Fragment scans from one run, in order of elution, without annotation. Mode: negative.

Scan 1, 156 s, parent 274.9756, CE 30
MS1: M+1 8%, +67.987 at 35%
139.001 100
160.977 5
170.962 13
186.022 5
188.971 10
206.988 58

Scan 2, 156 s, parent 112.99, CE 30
68.995 100

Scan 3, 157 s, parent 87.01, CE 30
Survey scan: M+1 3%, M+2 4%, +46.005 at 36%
51.110 2
55.678 2
59.013 3
82.556 2
87.008 100

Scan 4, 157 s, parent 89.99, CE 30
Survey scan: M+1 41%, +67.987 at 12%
60.992 100
61.996 4

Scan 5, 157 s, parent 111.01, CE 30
67.018 33
68.025 12
83.014 13
111.009 100

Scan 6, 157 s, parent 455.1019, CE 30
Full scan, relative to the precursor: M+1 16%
68.995 7
112.986 100
318.955 6

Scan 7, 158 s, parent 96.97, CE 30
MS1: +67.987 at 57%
78.958 100
96.969 19

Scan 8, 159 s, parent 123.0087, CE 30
76.969 9
92.109 9
94.029 8
95.013 90
123.009 100

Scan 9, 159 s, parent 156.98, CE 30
60.992 9
84.990 34
88.988 100
89.024 7

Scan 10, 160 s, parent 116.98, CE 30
73.029 100
99.009 10

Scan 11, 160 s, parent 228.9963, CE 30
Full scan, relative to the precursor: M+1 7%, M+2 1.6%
73.029 6
88.988 15
116.983 25
117.019 59
138.965 13
139.001 100

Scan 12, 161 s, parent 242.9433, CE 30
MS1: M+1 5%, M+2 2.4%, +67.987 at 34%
146.961 81
170.921 6
174.956 100

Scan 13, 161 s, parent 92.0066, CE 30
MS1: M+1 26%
62.997 18
65.014 100
72.992 18
80.913 16
81.970 16

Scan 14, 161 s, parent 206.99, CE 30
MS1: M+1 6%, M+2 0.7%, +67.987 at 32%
73.029 5
139.001 100
161.045 11
206.989 7

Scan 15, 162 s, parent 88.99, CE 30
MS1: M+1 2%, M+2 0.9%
60.992 100
88.988 60

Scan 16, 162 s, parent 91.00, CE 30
51.166 60
54.402 67
59.612 53
65.014 100

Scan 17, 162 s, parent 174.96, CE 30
117.019 8
118.966 11
146.961 100
174.956 9

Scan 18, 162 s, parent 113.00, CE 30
68.995 100
112.999 4

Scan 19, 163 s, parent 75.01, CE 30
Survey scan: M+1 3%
52.073 1
72.993 6
75.008 100

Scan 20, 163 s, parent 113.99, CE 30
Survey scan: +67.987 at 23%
68.995 100

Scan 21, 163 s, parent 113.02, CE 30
68.995 100
84.990 4

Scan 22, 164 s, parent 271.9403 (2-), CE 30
52.018 8
60.187 7
67.858 7
69.900 7
78.328 8
78.958 100
84.868 8
105.258 8
111.020 78
133.319 8
139.001 10
204.903 16
347.876 8
352.897 10
380.197 9
467.204 8

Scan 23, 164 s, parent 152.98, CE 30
64.998 14
98.984 5
108.968 8
108.989 100
152.978 24

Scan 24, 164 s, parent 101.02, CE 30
55.018 12
57.034 24
59.013 18
61.987 20
65.998 13
72.993 100
73.029 30
101.024 82

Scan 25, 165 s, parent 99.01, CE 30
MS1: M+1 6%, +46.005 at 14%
55.018 30
71.013 63
72.993 70
78.958 33
80.963 46
99.009 100

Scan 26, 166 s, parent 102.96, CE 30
59.013 100
61.988 11
73.029 42
74.024 15
74.961 12
75.008 14
87.875 8

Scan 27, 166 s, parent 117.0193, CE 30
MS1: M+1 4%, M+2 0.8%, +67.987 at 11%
73.029 100
99.009 10
117.020 28

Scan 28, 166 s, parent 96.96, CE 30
78.958 100
96.960 50

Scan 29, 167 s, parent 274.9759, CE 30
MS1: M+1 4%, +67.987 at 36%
139.001 100
170.961 13
188.972 8
206.988 58

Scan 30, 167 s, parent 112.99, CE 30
68.995 100

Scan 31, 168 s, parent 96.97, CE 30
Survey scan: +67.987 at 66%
78.958 100
96.969 19

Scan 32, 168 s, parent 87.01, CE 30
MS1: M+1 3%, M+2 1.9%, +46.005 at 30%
59.013 8
59.574 2
70.765 2
71.885 2
75.328 2
87.008 100

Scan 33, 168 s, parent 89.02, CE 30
60.992 100

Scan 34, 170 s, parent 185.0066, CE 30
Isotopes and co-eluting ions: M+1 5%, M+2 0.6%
73.029 17
117.020 100

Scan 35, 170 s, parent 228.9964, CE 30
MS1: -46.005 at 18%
73.029 5
88.988 13
110.970 5
116.983 42
117.019 56
138.965 20
139.001 100
182.954 4

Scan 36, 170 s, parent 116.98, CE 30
73.029 100
99.009 10

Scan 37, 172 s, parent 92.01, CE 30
65.014 100
66.009 15
72.083 11

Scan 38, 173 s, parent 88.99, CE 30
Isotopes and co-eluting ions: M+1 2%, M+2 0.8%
60.992 100
88.988 60

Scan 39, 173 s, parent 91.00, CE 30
50.781 81
62.997 100
63.530 88
66.329 85
73.504 85

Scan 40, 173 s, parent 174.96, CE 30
118.966 11
146.961 100
174.956 10

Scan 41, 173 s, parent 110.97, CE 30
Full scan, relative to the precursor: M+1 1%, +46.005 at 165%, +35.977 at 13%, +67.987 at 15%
67.018 73
83.013 71
100.101 56
110.970 100

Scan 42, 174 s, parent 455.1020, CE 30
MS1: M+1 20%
68.994 4
112.986 100
174.956 6
281.008 5
283.885 5

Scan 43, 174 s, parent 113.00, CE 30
68.995 100
84.990 4
112.999 7

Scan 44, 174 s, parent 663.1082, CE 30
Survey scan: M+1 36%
78.958 56
111.140 11
134.048 44
153.989 10
158.926 64
272.958 53
328.046 80
408.014 17
426.022 100
539.976 13
569.201 13
602.714 14
649.715 12
652.769 12

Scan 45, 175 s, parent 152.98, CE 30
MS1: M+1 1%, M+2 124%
64.998 13
98.984 6
108.968 6
108.989 100
152.978 20

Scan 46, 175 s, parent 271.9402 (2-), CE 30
57.826 7
59.259 7
67.533 9
78.959 100
111.020 87
113.161 8
118.241 7
135.563 10
180.922 9
196.762 8
204.087 13
204.903 47
239.881 9
256.874 10
352.896 14
460.262 9
464.920 9

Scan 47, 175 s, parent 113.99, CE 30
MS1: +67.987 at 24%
68.995 100
84.990 4

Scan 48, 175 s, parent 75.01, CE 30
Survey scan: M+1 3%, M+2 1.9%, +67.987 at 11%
72.992 5
75.008 100

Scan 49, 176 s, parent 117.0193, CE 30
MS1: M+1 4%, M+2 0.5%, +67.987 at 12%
73.029 100
99.009 10
117.020 26

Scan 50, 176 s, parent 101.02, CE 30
57.034 33
61.988 17
65.998 18
72.992 100
73.029 69

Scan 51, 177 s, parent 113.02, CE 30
68.995 100

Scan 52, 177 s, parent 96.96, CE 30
78.958 100
96.960 43

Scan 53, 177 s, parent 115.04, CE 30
68.995 57
69.998 13
71.013 100
111.980 13
115.040 55

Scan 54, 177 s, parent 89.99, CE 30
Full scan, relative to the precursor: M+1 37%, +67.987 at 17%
60.992 100
89.991 4

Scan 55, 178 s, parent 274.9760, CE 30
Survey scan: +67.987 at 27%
139.001 100
206.988 60

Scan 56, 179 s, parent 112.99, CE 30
68.995 100
84.990 5

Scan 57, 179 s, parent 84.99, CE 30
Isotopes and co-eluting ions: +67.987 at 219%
52.630 90
52.710 100
60.793 94
67.080 92
69.078 92

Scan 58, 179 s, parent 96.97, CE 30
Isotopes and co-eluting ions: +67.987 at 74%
78.958 100
96.969 19

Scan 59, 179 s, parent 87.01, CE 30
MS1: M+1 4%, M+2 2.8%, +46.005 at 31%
59.013 5
79.016 2
87.008 100

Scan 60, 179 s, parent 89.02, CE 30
60.992 100
89.024 7

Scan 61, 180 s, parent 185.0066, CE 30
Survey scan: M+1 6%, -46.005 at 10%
73.029 17
117.019 100
118.023 5

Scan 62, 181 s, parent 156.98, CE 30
60.992 11
84.990 39
88.988 100
89.024 6

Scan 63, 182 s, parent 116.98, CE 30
73.029 100
99.008 10

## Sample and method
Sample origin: Zea mays
Mass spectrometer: Thermo Q Exactive Orbitrap
Preparation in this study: Reversed phase LC on ACE Excel 2 C18-PFP column (100 x 2.1 mm, 2 um), Thermo Q Exactive Orbitrap, positive and negative mode.
Material: Maize kernel
Time: 16 days after pollination
Method: negative mode
Treatment: control temperature (normal day / normal night)
Sample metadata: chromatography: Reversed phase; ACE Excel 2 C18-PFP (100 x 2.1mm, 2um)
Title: 2014 Biotron Experiment Metabolites
